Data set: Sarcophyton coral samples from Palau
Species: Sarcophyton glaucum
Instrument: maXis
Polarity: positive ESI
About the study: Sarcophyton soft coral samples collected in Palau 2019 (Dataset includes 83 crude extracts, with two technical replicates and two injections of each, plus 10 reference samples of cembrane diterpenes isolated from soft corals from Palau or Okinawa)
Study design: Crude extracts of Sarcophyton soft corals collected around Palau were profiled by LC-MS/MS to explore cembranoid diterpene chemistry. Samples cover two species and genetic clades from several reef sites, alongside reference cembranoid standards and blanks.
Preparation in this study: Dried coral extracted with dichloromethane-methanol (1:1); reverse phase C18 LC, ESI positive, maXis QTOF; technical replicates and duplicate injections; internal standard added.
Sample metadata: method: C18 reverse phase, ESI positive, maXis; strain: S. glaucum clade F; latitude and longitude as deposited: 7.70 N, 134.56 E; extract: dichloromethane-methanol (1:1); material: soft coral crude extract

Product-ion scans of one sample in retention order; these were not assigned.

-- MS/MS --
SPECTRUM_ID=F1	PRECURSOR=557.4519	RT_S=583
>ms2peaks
93.0369/24
133.0723/29
147.0896/24
299.1486/30
299.1861/53
300.1883/26
301.1657/37
301.1999/87
303.2184/77
329.2332/23
554.4486/24
555.3871/43
555.4358/114
557.4515/999

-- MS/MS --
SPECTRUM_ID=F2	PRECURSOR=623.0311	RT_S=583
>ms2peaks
331.9428/108
351.9503/95
369.1950/87
393.9633/212
413.9696/122
415.9640/92
455.9818/188
457.9784/68
475.9876/215
477.9852/362
540.0032/933
541.0057/92
558.0141/291
623.0320/999

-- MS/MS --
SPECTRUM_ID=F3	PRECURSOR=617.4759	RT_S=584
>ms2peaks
359.2096/101
361.2236/187
361.2739/234
393.9626/153
413.9677/76
455.9823/138
475.9885/110
477.9846/201
540.0034/590
557.4510/210
558.0142/156
558.4548/93
615.4576/424
617.4744/999

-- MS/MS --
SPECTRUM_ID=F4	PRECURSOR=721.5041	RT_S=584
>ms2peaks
160.9969/63
184.0509/99
315.2183/80
327.2184/45
463.2407/133
465.2572/460
466.2604/123
569.4534/431
570.4595/148
571.4678/999
572.4714/394
573.4740/100
719.4901/344
721.5035/903

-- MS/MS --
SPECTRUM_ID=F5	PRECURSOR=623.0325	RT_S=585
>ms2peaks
331.9431/72
351.9503/62
367.1788/93
369.1937/178
393.9629/189
413.9697/90
415.9648/85
455.9823/145
475.9891/167
477.9857/319
540.0038/811
541.0092/69
558.0143/267
623.0323/999

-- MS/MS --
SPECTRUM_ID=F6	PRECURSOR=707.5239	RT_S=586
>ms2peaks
377.2017/17
449.2607/91
450.2632/23
451.2767/249
452.2808/67
705.5084/521
707.5237/999

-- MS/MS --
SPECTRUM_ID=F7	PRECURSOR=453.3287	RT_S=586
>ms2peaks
142.0974/55
187.0147/999
188.0159/107
262.8512/60
453.3308/101

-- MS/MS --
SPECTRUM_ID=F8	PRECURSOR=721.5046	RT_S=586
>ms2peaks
184.0502/499
313.1977/85
315.2204/127
463.2434/236
464.2429/106
465.2556/422
466.2585/195
469.3120/157
569.4518/773
570.4572/283
571.4666/999
572.4687/385
719.4888/630
721.5035/942

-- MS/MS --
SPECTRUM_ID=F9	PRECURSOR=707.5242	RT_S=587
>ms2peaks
377.2006/17
449.2606/77
450.2624/23
451.2760/233
452.2804/63
633.4480/20
705.5087/411
707.5239/999

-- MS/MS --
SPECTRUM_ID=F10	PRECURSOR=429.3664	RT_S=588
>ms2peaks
135.0881/42
137.0684/75
149.0690/170
163.0862/194
165.0663/999
166.0700/113
175.0909/97
177.0657/133
177.1027/46
191.0854/178
205.1029/192
219.1195/75
233.1350/57
429.3668/166

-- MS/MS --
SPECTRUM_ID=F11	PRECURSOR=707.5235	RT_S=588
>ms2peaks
377.2011/70
449.2616/223
450.2646/69
451.2769/228
452.2803/70
605.4561/44
633.4493/74
705.5083/999
707.5242/849

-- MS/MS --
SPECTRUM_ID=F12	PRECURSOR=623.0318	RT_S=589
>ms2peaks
289.9302/53
331.9419/73
351.9517/60
369.1944/373
393.9641/175
413.9707/120
415.9641/107
455.9817/170
475.9893/206
477.9843/330
540.0030/898
541.0049/98
558.0164/311
623.0325/999

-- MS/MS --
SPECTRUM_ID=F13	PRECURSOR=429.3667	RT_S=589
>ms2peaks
137.0677/55
149.0686/100
159.0914/61
163.0876/120
165.0668/999
166.0681/57
177.0691/125
191.0870/101
201.1051/60
205.1018/147
219.1176/82
233.1332/52
427.2956/68
429.3615/120

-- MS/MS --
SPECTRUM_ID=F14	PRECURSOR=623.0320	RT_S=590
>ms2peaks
289.9285/58
331.9431/110
351.9492/80
369.1943/267
393.9630/182
413.9694/118
415.9652/123
455.9821/175
475.9904/189
477.9850/340
540.0035/883
541.0057/108
558.0142/240
623.0325/999

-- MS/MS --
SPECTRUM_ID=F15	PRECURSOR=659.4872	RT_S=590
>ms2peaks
343.2138/178
344.2173/37
403.2385/468
404.2418/132
514.4976/32
532.5051/24
539.4388/54
540.4485/27
597.4499/42
599.4638/294
600.4683/103
656.4977/25
657.4659/80
659.4863/999

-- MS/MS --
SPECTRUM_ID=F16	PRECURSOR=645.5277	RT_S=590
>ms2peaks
262.2374/394
264.2520/630
280.2491/460
500.4799/642
501.4839/242
502.4937/874
503.4973/305
518.4905/763
519.4913/297
520.5054/841
521.5091/332
585.4855/191
642.4703/190
643.4570/999

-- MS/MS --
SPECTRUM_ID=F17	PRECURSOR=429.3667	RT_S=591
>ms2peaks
137.0305/63
149.0712/85
159.0926/56
163.0879/183
165.0666/999
166.0701/80
175.0878/56
177.0685/158
191.0850/228
205.1018/134
219.1167/74
233.1337/61
427.3039/109
429.3653/173

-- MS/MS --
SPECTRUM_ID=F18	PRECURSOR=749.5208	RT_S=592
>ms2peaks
184.0512/313
185.0567/28
313.2619/18
383.3574/16
493.2717/80
494.2774/23
497.3058/154
498.3092/39
579.4305/22
581.4565/27
746.5886/28
747.5206/17
747.5970/16
749.5214/999

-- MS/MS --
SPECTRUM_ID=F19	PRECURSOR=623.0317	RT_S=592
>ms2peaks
331.9432/71
351.9489/63
369.1955/64
393.9623/160
413.9698/113
415.9666/93
455.9810/154
457.9787/50
475.9895/150
477.9850/321
540.0041/761
541.0063/92
558.0151/244
623.0317/999

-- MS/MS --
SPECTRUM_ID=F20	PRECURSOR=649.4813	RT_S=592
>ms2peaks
264.2535/237
265.2572/285
281.2511/151
325.2030/243
396.2449/152
503.4977/769
504.5028/177
521.5063/767
581.4538/394
582.4590/171
588.4927/210
646.5096/541
647.4858/999
649.4816/898

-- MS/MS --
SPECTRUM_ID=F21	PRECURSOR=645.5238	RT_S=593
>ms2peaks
262.2374/303
264.2527/545
280.2485/355
352.3109/227
359.2112/622
500.4775/366
501.4832/235
502.4930/781
503.4994/260
518.4896/712
520.5046/651
521.5086/267
642.4769/373
643.4927/999

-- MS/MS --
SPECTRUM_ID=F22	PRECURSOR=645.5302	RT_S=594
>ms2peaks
262.2368/371
264.2523/629
280.2490/496
352.3105/765
359.2085/620
500.4789/544
501.4808/212
502.4960/742
503.5010/302
518.4877/543
520.5054/723
521.5103/366
581.4526/238
643.4889/999

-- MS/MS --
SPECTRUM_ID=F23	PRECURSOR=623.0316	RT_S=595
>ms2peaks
331.9409/86
367.1783/69
369.1943/308
370.2014/61
393.9628/163
413.9700/99
415.9662/82
455.9849/139
475.9885/212
477.9842/289
540.0045/827
541.0093/82
558.0164/301
623.0322/999

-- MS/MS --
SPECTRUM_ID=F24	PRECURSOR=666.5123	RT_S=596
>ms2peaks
147.9859/91
315.2232/84
355.2143/917
374.2927/110
438.2965/205
439.2979/46
540.4692/47
542.4875/64
560.4979/83
602.5128/159
603.5136/55
611.4650/999
612.4911/125
666.5108/583

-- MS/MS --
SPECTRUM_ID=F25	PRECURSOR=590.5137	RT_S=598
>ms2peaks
81.0332/193
95.0522/210
131.0574/216
173.1100/193
175.1253/172
257.2120/398
274.2386/242
280.2499/382
337.1661/999
338.1686/177
587.4618/295
587.5479/627
588.4502/189
588.5468/322

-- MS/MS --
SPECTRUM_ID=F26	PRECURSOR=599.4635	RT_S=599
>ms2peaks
133.0730/29
340.1906/33
341.1983/125
342.2045/30
343.2134/128
344.2159/25
345.1924/27
345.2312/107
346.2333/30
539.4387/100
540.4442/33
596.4355/77
597.4484/374
599.4631/999

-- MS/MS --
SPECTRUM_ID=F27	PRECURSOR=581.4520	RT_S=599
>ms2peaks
95.0486/46
107.0545/71
133.0720/50
145.0765/56
159.0942/62
323.1867/330
324.1866/58
325.2022/858
326.2052/167
327.1801/54
327.2187/197
578.4528/80
579.4391/679
581.4499/999

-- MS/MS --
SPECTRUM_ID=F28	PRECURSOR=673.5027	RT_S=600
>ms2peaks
303.2198/86
317.2361/88
352.3109/150
355.2121/101
357.2302/805
358.2325/221
416.3099/66
422.3025/52
611.4657/95
613.4801/999
614.4822/394
615.4852/95
671.4836/80
673.5030/426

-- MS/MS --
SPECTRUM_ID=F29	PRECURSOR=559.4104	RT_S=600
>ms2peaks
107.0527/37
133.0716/60
145.0740/76
147.0907/61
159.0919/51
171.0930/40
197.1110/51
199.1265/36
275.1827/35
301.1979/96
307.1920/101
556.4415/50
557.4518/478
559.4103/999

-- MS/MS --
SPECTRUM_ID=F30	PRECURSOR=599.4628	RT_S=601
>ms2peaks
281.1750/25
285.2016/31
341.1960/199
342.1997/26
343.1783/29
343.2150/121
344.2173/51
345.2293/169
539.4397/91
540.4441/40
581.4583/29
596.4465/87
597.4508/483
599.4640/999

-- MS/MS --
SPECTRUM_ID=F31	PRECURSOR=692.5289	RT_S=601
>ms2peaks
370.2605/42
374.2909/125
375.2999/40
434.2735/41
438.2945/329
439.2989/66
559.4110/98
560.4171/33
626.5156/33
628.5272/285
629.5392/137
689.4799/181
690.5095/215
692.5289/999

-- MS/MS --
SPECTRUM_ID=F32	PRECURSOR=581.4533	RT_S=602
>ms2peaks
107.0542/31
145.0747/38
147.0899/34
159.0927/31
173.1091/33
267.1955/36
323.1863/114
325.2026/407
326.2065/82
326.2325/66
327.2206/52
578.4512/53
579.4375/353
581.4534/999

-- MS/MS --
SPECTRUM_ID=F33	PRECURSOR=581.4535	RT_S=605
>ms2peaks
307.1900/69
325.2024/999
326.2052/210
327.2125/32
579.4388/52
581.4525/437

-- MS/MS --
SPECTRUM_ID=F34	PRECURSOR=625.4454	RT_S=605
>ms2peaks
369.1942/323
370.1980/82
393.9633/37
455.9833/30
477.9840/52
540.0031/124
558.0166/38
622.0294/999
623.0316/252
625.4473/85

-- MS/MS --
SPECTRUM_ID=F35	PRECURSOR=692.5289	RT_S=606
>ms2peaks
374.2932/141
434.2658/57
435.2672/28
438.2943/291
439.2990/57
449.2594/94
450.2637/36
558.4839/38
628.5280/234
629.5306/119
630.5381/26
689.5289/173
690.5103/126
692.5272/999

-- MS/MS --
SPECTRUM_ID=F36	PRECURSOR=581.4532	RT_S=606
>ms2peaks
307.1905/73
325.2020/999
326.2057/226
579.4369/44
581.4525/349

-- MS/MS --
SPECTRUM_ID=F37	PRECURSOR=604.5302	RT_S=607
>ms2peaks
119.0545/212
145.0753/224
147.0911/217
159.0911/329
173.1083/236
211.1277/347
225.1454/226
227.1607/252
267.1951/645
345.2281/332
346.2298/271
351.1812/209
601.4794/999
602.4769/605

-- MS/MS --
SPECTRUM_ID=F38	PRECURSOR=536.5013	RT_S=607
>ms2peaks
250.2363/81
256.2479/31
262.2372/999
263.2407/209
280.2489/174
281.2520/47
518.4899/34

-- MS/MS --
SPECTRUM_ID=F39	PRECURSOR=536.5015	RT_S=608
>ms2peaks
250.2365/99
256.2459/41
262.2372/999
263.2405/216
280.2494/190
281.2530/32

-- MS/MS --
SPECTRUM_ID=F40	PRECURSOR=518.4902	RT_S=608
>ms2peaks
250.2380/119
256.2468/39
262.2370/999
263.2407/250
280.2501/179
281.2523/55
518.4940/33

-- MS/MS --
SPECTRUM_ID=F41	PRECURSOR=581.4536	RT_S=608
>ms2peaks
95.0517/70
121.0724/92
135.0880/70
185.1092/68
269.2115/59
307.1924/59
323.1872/261
324.1869/69
325.2019/999
326.2054/236
327.2193/136
578.4261/66
579.4377/839
581.4507/805

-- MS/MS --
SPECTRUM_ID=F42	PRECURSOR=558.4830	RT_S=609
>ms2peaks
95.0513/27
107.0544/23
133.0723/26
147.0902/31
299.1867/29
301.1642/29
301.2012/151
302.2031/36
303.2165/486
304.2213/62
537.5063/24
555.4371/170
556.4401/83
558.4820/999

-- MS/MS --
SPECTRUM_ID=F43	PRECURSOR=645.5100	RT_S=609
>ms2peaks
264.2532/231
280.2493/246
361.2245/208
500.4743/200
502.4930/389
503.4960/124
518.4882/150
520.5031/303
521.5118/209
558.4782/110
585.4768/114
642.4794/300
643.4933/501
645.5072/999

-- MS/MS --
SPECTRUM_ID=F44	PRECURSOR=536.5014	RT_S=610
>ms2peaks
109.0680/55
123.0884/70
133.0735/54
135.0875/80
161.1087/69
177.1402/163
189.1418/53
245.2079/69
250.2361/78
256.2473/48
262.2367/999
263.2399/199
280.2490/189
282.2643/80

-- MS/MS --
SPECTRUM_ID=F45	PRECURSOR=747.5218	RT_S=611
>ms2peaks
184.0507/999
185.0550/67
323.2459/41
335.1739/57
369.3418/44
383.3575/133
384.3632/52
491.2757/81
492.2776/43
687.5121/41
744.0437/63
744.5523/85
745.5577/78
747.5215/505

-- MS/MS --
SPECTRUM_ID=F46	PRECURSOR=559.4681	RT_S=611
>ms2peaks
303.2163/125
304.2197/26
557.4531/24
559.4677/999

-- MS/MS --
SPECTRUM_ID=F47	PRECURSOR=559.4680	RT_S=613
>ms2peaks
301.1987/9
303.2157/135
304.2196/31
305.2278/8
556.4413/7
557.4528/45
559.4675/999

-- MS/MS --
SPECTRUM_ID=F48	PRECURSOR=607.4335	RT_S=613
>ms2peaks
95.0519/14
159.0919/11
209.1151/11
297.3241/11
323.1918/16
351.1822/128
352.1856/46
353.1958/65
354.2027/15
355.2153/84
604.4730/29
605.4165/27
605.4718/33
607.4327/999

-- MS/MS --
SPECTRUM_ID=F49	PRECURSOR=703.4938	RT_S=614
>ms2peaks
299.1839/19
352.3118/16
371.2461/11
393.1962/16
447.2442/155
448.2473/43
553.4556/16
555.4354/51
556.4384/23
641.4809/16
683.5243/66
684.5281/35
701.5336/118
703.4924/999

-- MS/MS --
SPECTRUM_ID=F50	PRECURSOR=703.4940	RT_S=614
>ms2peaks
97.0666/11
299.1858/20
347.2455/12
352.3111/12
393.1956/19
447.2441/154
448.2494/56
555.4395/55
556.4380/26
641.4767/11
683.5250/29
684.5272/17
701.5320/56
703.4932/999

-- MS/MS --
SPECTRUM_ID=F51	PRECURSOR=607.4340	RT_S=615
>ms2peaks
105.0384/21
109.0689/18
159.0929/20
351.1820/165
352.1846/27
352.3813/19
353.2000/115
353.2354/33
354.1994/25
355.2126/42
604.4722/37
605.4181/35
605.4673/39
607.4319/999

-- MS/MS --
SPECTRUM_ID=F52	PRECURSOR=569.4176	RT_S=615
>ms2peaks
119.0548/82
147.0889/114
179.1214/86
282.2706/78
286.2219/131
311.1823/131
313.1672/326
314.1719/93
315.1848/122
566.6132/72
567.2419/93
567.4362/255
567.4725/192
569.4177/999

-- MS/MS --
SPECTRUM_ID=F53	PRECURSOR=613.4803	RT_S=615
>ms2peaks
301.1974/56
307.1838/30
353.2023/39
354.2007/70
355.2134/209
356.2196/64
357.2275/152
361.2263/113
553.4617/44
557.4527/140
610.4526/225
611.4609/999
613.4761/575

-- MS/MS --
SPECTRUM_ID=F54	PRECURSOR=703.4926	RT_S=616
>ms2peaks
171.0186/5
299.1844/21
347.2446/17
393.1959/22
394.2001/6
430.3359/9
447.2452/167
448.2483/56
449.2523/10
555.4358/63
556.4399/24
683.5279/8
701.5347/18
703.4927/999

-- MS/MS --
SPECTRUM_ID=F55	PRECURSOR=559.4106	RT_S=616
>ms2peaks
107.0536/11
119.0554/29
121.0711/16
123.0871/11
133.0730/15
147.0878/10
159.0926/21
301.1960/12
303.2172/40
304.2188/10
307.1899/42
556.4438/11
557.4407/41
559.4110/999

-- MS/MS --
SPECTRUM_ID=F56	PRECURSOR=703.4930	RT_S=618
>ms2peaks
97.0681/51
147.0908/46
374.2908/58
409.3754/43
438.2946/84
447.2453/266
448.2456/81
449.2593/346
450.2629/102
555.4350/98
642.5402/84
683.5262/55
701.5342/121
703.4922/999

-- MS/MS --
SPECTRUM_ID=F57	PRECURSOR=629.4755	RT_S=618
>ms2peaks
247.1488/41
248.1561/17
265.1629/80
371.2104/227
372.2148/51
373.2285/40
405.2896/70
406.3004/17
559.4612/12
611.4635/20
626.5339/85
627.4623/122
627.5388/51
629.4749/999

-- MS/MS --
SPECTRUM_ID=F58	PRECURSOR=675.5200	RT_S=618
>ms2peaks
135.0895/32
161.1061/39
310.2627/71
351.1774/38
374.2645/32
381.3425/43
417.3032/316
418.3100/110
609.4433/34
613.4780/30
616.5256/30
672.5216/81
673.5489/826
675.5184/999

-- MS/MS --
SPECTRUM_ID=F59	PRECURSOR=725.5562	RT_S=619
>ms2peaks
137.0345/11
337.2613/21
352.3072/25
416.3130/22
469.3081/361
470.3125/104
471.3144/29
593.5145/32
685.4343/37
686.4426/16
722.5590/21
723.5699/25
725.5564/999

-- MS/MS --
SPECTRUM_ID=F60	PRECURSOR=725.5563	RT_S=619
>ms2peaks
337.2619/19
416.3128/14
469.3094/345
470.3120/83
471.3150/15
593.5186/17
594.5154/12
685.4400/20
722.5541/20
723.5587/11
725.5557/999
